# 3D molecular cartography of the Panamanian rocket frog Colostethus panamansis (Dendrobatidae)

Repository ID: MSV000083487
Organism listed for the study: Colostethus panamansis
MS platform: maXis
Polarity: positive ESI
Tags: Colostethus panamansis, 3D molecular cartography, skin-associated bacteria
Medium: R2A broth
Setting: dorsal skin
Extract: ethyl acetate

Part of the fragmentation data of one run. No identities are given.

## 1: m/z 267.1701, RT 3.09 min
large, above 30% of base peak: 110.0815 122.0811 123.0885 148.0978 165.0940 193.1276 209.1561 221.1213 237.1547 239.1711 267.1676
medium, 5-30%: 120.0624 124.0960 139.1092 141.0798 193.0882 211.1251 240.1768

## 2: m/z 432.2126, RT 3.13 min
large, above 30% of base peak: 189.1033
medium, 5-30%: 141.1149 145.0731 152.0986 173.0701 190.1043 199.0885 231.1261 387.2378
small, below 5%: 96.0903 185.1097 199.1185 213.1061 241.1447 276.1449 320.1590 328.1801 388.2310

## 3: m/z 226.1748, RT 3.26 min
large, above 30% of base peak: 125.0827 154.0887 209.1489
medium, 5-30%: 110.0843 126.0832 129.1162 137.1232 141.0743 150.0704 155.0823 166.9626 181.1483 210.1459 226.1782
small, below 5%: 134.0816 136.0917 149.1256 197.1302

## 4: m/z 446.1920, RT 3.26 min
large, above 30% of base peak: 152.0707 194.0866 314.1382
medium, 5-30%: 153.0722 176.0748 189.1014 194.1239 204.0749 260.1039 273.1416 278.1135 296.1217 315.1495 346.0788 444.2507
small, below 5%: 177.1058 206.0871 222.1021

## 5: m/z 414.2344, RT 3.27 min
large, above 30% of base peak: 143.0935 244.1493
medium, 5-30%: 121.0720 127.0963 130.0608 147.0921 147.1130 155.0999 156.0903 171.0890 187.1252 189.1071 199.1259 211.1285 245.1488 276.1598 286.1622 301.1620

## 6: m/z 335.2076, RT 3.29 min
large, above 30% of base peak: 159.1268
medium, 5-30%: 114.0990 129.1108 130.0681 160.1295 173.1412 175.1321 187.1228 189.1021 197.1153 207.1255 209.1128 220.1122 225.1388 241.1607 253.1411 288.1388 335.2108

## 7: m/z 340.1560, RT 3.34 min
large, above 30% of base peak: 132.0779 144.0801 161.0831 178.0828 210.0948 256.1019 258.1187 276.1262 304.1285 322.1394
medium, 5-30%: 110.0833 114.0649 122.0710 164.0892 188.1091 190.0868 238.0874 257.1039

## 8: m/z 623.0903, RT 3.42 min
large, above 30% of base peak: 478.0331 540.0559 558.0667 623.0898
medium, 5-30%: 269.9604 289.9686 290.9537 331.9831 351.9925 394.0064 414.0125 416.0132 456.0291 458.0261 476.0376 541.0570
small, below 5%: 333.9781 373.9997

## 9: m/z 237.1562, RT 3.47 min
large, above 30% of base peak: 110.0816
medium, 5-30%: 95.0728 97.0361 98.0698 99.0228 106.0665 123.0642 155.0875 164.1342 166.0722 171.0961 178.0738 193.1659 207.0592 209.1614 211.1461 215.1303 220.1321

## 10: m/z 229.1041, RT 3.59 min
large, above 30% of base peak: 141.0774
medium, 5-30%: 95.0740 108.0901 110.0785 129.1091 135.1048 136.0859 142.0760 142.0921 151.0622 165.0752 169.0803 187.0880 203.9527 211.0930
small, below 5%: 113.0921 122.0309 183.1171

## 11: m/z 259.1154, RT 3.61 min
large, above 30% of base peak: 112.0594 149.0844 167.0967 195.0938 213.1057
medium, 5-30%: 95.0351 110.0817 111.0679 114.1004 121.0848 129.0778 130.0671 130.0986 150.0901 196.0979 214.1001 241.1060 259.1139

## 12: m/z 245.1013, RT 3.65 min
large, above 30% of base peak: 139.0619 167.0616 209.0770
medium, 5-30%: 100.9626 110.0703 110.0817 116.0812 136.0496 140.0611 144.0745 149.1252 153.0805 157.0832 181.0785 182.0806 185.0732 210.0870 239.1461

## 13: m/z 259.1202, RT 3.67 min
large, above 30% of base peak: 112.0596 167.0973 195.0944 213.1041 259.1180
medium, 5-30%: 95.0278 110.0473 110.0809 111.0854 113.0631 121.0881 142.0962 149.0851 168.1000 169.1107 196.0948 207.0448 241.1028

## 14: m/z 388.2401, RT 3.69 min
large, above 30% of base peak: 179.1328 207.1286 209.1489 304.1959
medium, 5-30%: 102.0630 110.0721 125.0804 147.0930 154.1151 171.0860 180.1351 191.1328 210.1422 226.1777 238.1738 305.1980 316.1869 370.2269

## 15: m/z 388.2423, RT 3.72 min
large, above 30% of base peak: 179.1345 207.1327 209.1474 304.1950
medium, 5-30%: 125.0846 127.0928 154.0848 180.1366 181.1470 208.1307 226.1733 305.1941 316.1966 317.1942 334.2060 352.2206
small, below 5%: 211.1320 370.2383

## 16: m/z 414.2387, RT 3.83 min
large, above 30% of base peak: 189.1044 286.1664
medium, 5-30%: 125.0833 127.0995 128.1030 129.0742 143.0938 155.0962 163.1040 171.0932 190.1154 211.1238 216.1162 226.1380 242.1346 284.2324 287.1754 380.2263

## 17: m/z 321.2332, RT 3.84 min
large, above 30% of base peak: 176.1239 237.1824
medium, 5-30%: 110.0765 126.0657 138.0670 142.1340 158.1041 159.1307 164.1238 166.0684 193.1504 194.1389 211.1274 212.1513 231.1564 239.1283 249.1895 267.1913

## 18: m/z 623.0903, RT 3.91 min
large, above 30% of base peak: 478.0345 540.0568 558.0698 623.0905
medium, 5-30%: 289.9689 291.9645 331.9849 351.9940 394.0087 414.0157 416.0119 456.0303 458.0262 476.0370 541.0627
small, below 5%: 269.9619 396.0033 479.0333

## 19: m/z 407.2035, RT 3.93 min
large, above 30% of base peak: 128.0814 192.0841 227.1235 323.1507
medium, 5-30%: 110.0808 116.0805 150.1030 181.1485 210.0983 228.1318 229.1275 246.1207 279.1610 324.1507 324.1849 325.1755 353.1604 371.1805

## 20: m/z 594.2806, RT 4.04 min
large, above 30% of base peak: 180.0795 189.1055 207.0954 251.0829 281.1010 322.1284 352.1471
medium, 5-30%: 150.0683 190.1053 198.0970 218.0924 227.1217 237.1147 255.1184 299.1182 370.1588 510.2381 540.2457

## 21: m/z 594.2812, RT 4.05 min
large, above 30% of base peak: 180.0806 189.1046
medium, 5-30%: 150.0668 237.1087 251.0855 255.1211 256.1375 299.1098 308.1561 322.1328 324.1449 352.1453 370.1547 466.2274 496.2513 511.2366 540.2323 541.2526

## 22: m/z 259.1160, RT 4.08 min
large, above 30% of base peak: 149.0833 167.0958 195.0933 213.1075 259.1149
medium, 5-30%: 98.0694 110.0889 121.0886 129.0793 143.0710 165.1071 168.1065 181.0761 190.1165 196.1009 214.1108 223.0911 241.1015

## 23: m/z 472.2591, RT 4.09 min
large, above 30% of base peak: 343.2012 472.2574
medium, 5-30%: 114.0925 115.0899 187.0874 187.1228 205.1011 208.1269 209.1119 210.1096 223.1442 227.0939 240.1681 251.1407 268.1666 308.1714 326.1766 344.1975

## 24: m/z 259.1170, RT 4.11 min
large, above 30% of base peak: 149.0828 167.0977 195.0938 213.1062 259.1181
medium, 5-30%: 98.9943 107.0701 121.0865 129.0754 151.1019 168.0997 197.0700 214.1063 238.9549 241.0990
small, below 5%: 134.0724 197.0947 224.1202

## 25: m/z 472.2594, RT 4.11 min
large, above 30% of base peak: 472.2585
medium, 5-30%: 130.0607 148.0719 159.0889 170.0623 181.1162 197.1126 205.1008 209.1122 240.1671 244.1549 251.1330 268.1684 286.1779 308.1699 309.1628 343.2077 413.2100

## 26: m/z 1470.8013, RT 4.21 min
large, above 30% of base peak: 196.9774 294.9662 392.9527 490.9411 588.9232
medium, 5-30%: 98.9936 245.0971 343.0826 686.9089 784.9033 882.8856 980.8776
small, below 5%: 388.2360 394.9542 688.9080 1078.8409 1176.8380 1274.8457

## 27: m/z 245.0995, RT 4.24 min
large, above 30% of base peak: 113.0453
medium, 5-30%: 96.0159 114.0530
small, below 5%: 95.0304 96.0559 97.0229 112.9906 127.0498 136.9467 145.0606 148.0520 153.1156 157.1037 168.0802 169.0853 198.1375 226.2335 235.0991

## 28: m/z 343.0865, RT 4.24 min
large, above 30% of base peak: 113.0446
medium, 5-30%: 114.0471 119.0612 133.0616 136.0876 147.0553 148.0905 165.0703 280.1446 308.1374 326.1582
small, below 5%: 96.0144 103.0665 145.0806 182.1016 194.0937 214.1136 245.1031

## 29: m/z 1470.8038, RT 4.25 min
large, above 30% of base peak: 196.9796 294.9659 392.9522 490.9368 588.9244 686.9118
medium, 5-30%: 245.0998 784.8953 882.8907 980.8644 1176.8402
small, below 5%: 296.9659 343.0918 441.0759 491.9436 590.9296 688.9287 1078.8481

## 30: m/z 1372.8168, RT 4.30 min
large, above 30% of base peak: 196.9810 294.9645 392.9491 490.9382 588.9236
medium, 5-30%: 686.9124 784.8915 882.8791
small, below 5%: 98.9996 198.9888 214.9907 245.1052 388.2481 394.9524 402.2651 589.2845 980.8828 1274.8254

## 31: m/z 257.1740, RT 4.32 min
large, above 30% of base peak: 100.0842 128.0826
medium, 5-30%: 98.9939 101.0867 114.0650 120.0645 129.0875 142.0970 167.1006 176.9792 193.1135 195.0925 211.1614 220.9414 225.1532
small, below 5%: 121.1017 212.1624 213.1099

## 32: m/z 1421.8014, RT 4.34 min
large, above 30% of base peak: 196.9799 294.9672 392.9519 490.9400 588.9335
medium, 5-30%: 245.1035 343.0826 441.0673 539.0539 540.0452 580.2187 686.9073 784.9036 882.8717 980.8684 1078.8787
small, below 5%: 246.0807 753.8560

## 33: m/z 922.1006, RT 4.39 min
large, above 30% of base peak: 350.9280 430.9017 922.0965
medium, 5-30%: 136.9539 234.9400 332.9148
small, below 5%: 218.9687 296.1925 331.7032 333.2206 333.6986 337.1609 380.7435 381.7176 385.7400 416.9113 478.3885 693.9232

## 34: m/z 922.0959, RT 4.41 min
large, above 30% of base peak: 350.9311 430.9006 922.0991
medium, 5-30%: 286.1807 332.9145 479.7639 528.8847
small, below 5%: 196.9816 334.7050 337.2232 416.8907 429.2487 432.2531 448.9001 479.2591 529.3297 576.3631 794.9397

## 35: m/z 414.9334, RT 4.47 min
large, above 30% of base peak: 120.9773
medium, 5-30%: 149.0778 189.1072 218.9611 286.1668 336.9356
small, below 5%: 138.9916 143.0894 226.1339 228.0675 238.9499 254.9743 263.1407 268.1605 288.2117 318.9360 343.2116 395.2148

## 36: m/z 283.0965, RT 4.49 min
large, above 30% of base peak: 185.1086
medium, 5-30%: 112.1048 139.0983 140.1028 157.1102 167.0989 186.1109
small, below 5%: 126.1026 129.1186 130.0650 133.0509 135.0327 163.1369 167.0733 187.9385 230.1541 239.1829 265.1766

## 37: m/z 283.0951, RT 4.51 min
large, above 30% of base peak: 185.1076
medium, 5-30%: 111.1031 139.0991 157.1128 167.0965 186.1103 267.9095
small, below 5%: 110.8444 112.1078 116.0972 140.1058 157.0752 157.1388 163.1208 183.0863 212.1441 225.1128 255.1983

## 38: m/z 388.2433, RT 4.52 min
large, above 30% of base peak: 179.1357 207.1332 209.1449 304.1933
medium, 5-30%: 110.0831 125.0780 145.0711 180.1143 197.1236 210.1504 238.1814 271.1736 275.1267 275.1648 305.1933 334.2053 352.2172 370.2365

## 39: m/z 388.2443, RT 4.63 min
large, above 30% of base peak: 179.1340 207.1329 209.1479 304.1942
medium, 5-30%: 125.0815 180.1379 181.1505 208.1424 210.1515 226.1729 238.1759 305.2021 316.1947 334.2071 352.2206 370.2341 388.2449
small, below 5%: 191.1396

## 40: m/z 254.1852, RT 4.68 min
large, above 30% of base peak: 167.1333 194.1464 195.1313
medium, 5-30%: 98.0700 125.0828 166.1460 168.1349 196.1360 254.1837
small, below 5%: 97.0925 138.1035 150.1065 158.9662 176.1293 177.1149 220.1310 221.1329 237.1567

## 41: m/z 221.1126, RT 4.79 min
large, above 30% of base peak: 130.0777 132.0569 157.0913 158.0736
medium, 5-30%: 103.0622 105.0463 133.0542 136.9428 142.0839 148.0857 154.9538 159.0790 159.1122 172.9665 175.0986 190.9769 192.9847 203.1152

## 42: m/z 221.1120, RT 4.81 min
large, above 30% of base peak: 130.0766 132.0561 157.0904 158.0742
medium, 5-30%: 95.0756 118.9289 133.0588 136.9384 146.0278 148.0910 155.0955 158.1031 159.0995 172.9080 175.0660 176.1032 177.1077 190.9809

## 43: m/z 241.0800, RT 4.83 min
large, above 30% of base peak: 143.0937
medium, 5-30%: 94.9632 98.0683 115.0968 144.0960 145.0668 146.0736 150.0362 166.1096 167.1167 212.1171 213.1279

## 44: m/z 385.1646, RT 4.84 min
large, above 30% of base peak: 179.1341 207.1326 209.1480 304.1949
medium, 5-30%: 125.0820 136.0723 226.1763 238.1769 334.2078 352.2186 370.2276
small, below 5%: 134.0381 155.0928 183.0948 203.0839 268.2007 292.1979 316.1930

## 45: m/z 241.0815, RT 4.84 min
large, above 30% of base peak: 143.0950
medium, 5-30%: 98.0745 100.0831 144.0978 166.1141 196.1309 200.1521 212.1237 213.1281
small, below 5%: 108.0557 115.1024 136.0732 136.1145 141.1089 167.1150 181.1164 182.1085 223.1194

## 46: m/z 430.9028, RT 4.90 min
large, above 30% of base peak: 234.9288 252.9452 270.9547
medium, 5-30%: 110.0798 136.9459 141.1221 154.9590 172.9693 186.1054 187.1259 244.1618 245.1412 288.9662 350.9277 352.2166 362.7307 414.2647 429.2608

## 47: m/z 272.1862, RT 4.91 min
large, above 30% of base peak: 136.9445 172.9656 173.1060 190.9787 252.9404
medium, 5-30%: 95.0697 130.0616 142.0618 154.0615 154.9553 162.1040 164.0844 166.1216 192.0820 210.1176 234.9318 238.0911 257.0643

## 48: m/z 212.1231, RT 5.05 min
large, above 30% of base peak: 125.0820 195.0936
medium, 5-30%: 125.1101 126.0849 153.0786 196.0975
small, below 5%: 98.9924 120.0911 148.0969 154.0831 155.0703 164.0884 166.1119 167.0981 187.0345 202.9927 204.9857 212.1204

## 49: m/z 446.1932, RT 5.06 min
large, above 30% of base peak: 152.0706 194.0837 314.1427
medium, 5-30%: 153.0649 164.0739 176.0724 216.1394 218.0868 230.0852 249.8991 267.9104 278.1167 285.9223 296.1273 315.1382
small, below 5%: 230.1325 232.1051 328.1052

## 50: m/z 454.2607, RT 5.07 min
large, above 30% of base peak: 189.1052 245.1520 273.1485 286.1665 370.2083 371.2104
medium, 5-30%: 110.0715 136.0878 246.1565 274.1514 275.1646 276.1660 292.1954 304.1971 382.2168 383.2002 400.2238 418.2351

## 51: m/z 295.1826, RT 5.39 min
large, above 30% of base peak: 212.1483 230.1608 258.1530 276.1724
medium, 5-30%: 120.0608 128.1177 144.0807 146.0862 161.0846 162.0766 165.1314 170.1253 182.1359 210.1339 218.1069 231.1625 248.1723 275.2259

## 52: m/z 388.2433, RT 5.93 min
large, above 30% of base peak: 179.1321 181.1504 207.1331 209.1462 238.1749 304.1961 306.2121
medium, 5-30%: 125.0779 127.0945 210.1528 211.1609 307.2145 318.2115 334.2059 336.2294 354.2398 370.2331 388.2394

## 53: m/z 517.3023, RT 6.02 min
large, above 30% of base peak: 181.1127 433.2465 445.2484 463.2589
medium, 5-30%: 110.0666 128.0841 192.1156 209.1083 225.1405 255.1550 276.1107 355.2330 356.2403 417.2507 434.2473 446.2416 481.2741 499.2816

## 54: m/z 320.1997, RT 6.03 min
large, above 30% of base peak: 233.1517 261.1472 262.1534 320.1960
medium, 5-30%: 98.0672 120.0635 136.0888 137.0906 148.0853 155.0973 160.0909 174.0959 188.1261 216.1202 234.1497 246.2197 260.1729 303.1679

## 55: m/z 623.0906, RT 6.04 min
large, above 30% of base peak: 478.0335 540.0567 623.0884
medium, 5-30%: 289.9713 290.9548 331.9821 351.9911 353.9894 394.0066 414.0147 416.0114 456.0284 458.0270 476.0359 541.0593 558.0686
small, below 5%: 373.9994 559.0673

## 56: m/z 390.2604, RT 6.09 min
large, above 30% of base peak: 179.1344 181.1497 209.1483 211.1655 238.1799 306.2119
medium, 5-30%: 125.0833 127.0970 136.0762 180.1371 183.1652 207.1301 210.1501 239.1794 304.1906 305.1972 307.2213 336.2276

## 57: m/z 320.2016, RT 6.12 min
large, above 30% of base peak: 233.1476 261.1464
medium, 5-30%: 98.0695 107.0597 136.0878 155.0945 216.1225 234.1585 262.1506 303.1699 320.2010
small, below 5%: 127.0997 134.0747 137.0809 146.0777 163.1036 188.1248 260.1659

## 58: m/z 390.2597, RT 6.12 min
large, above 30% of base peak: 179.1323 181.1510 209.1475 211.1638 238.1764 306.2126
medium, 5-30%: 136.0755 183.1685 207.1329 210.1543 239.1814 268.1317 304.1958 307.2140 318.2093 334.2104 336.2263 388.2475

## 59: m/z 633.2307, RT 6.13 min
large, above 30% of base peak: 136.0734 268.1266
medium, 5-30%: 269.1259
small, below 5%: 115.0491 137.0713

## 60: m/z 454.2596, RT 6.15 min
large, above 30% of base peak: 136.0754
medium, 5-30%: 137.0802 245.1531 268.1305 275.1650 304.1942 370.2094
small, below 5%: 189.1030 191.0995 229.1588 246.1458 247.1664 257.1521 273.1441 286.1632 292.1950 371.2110 454.2632
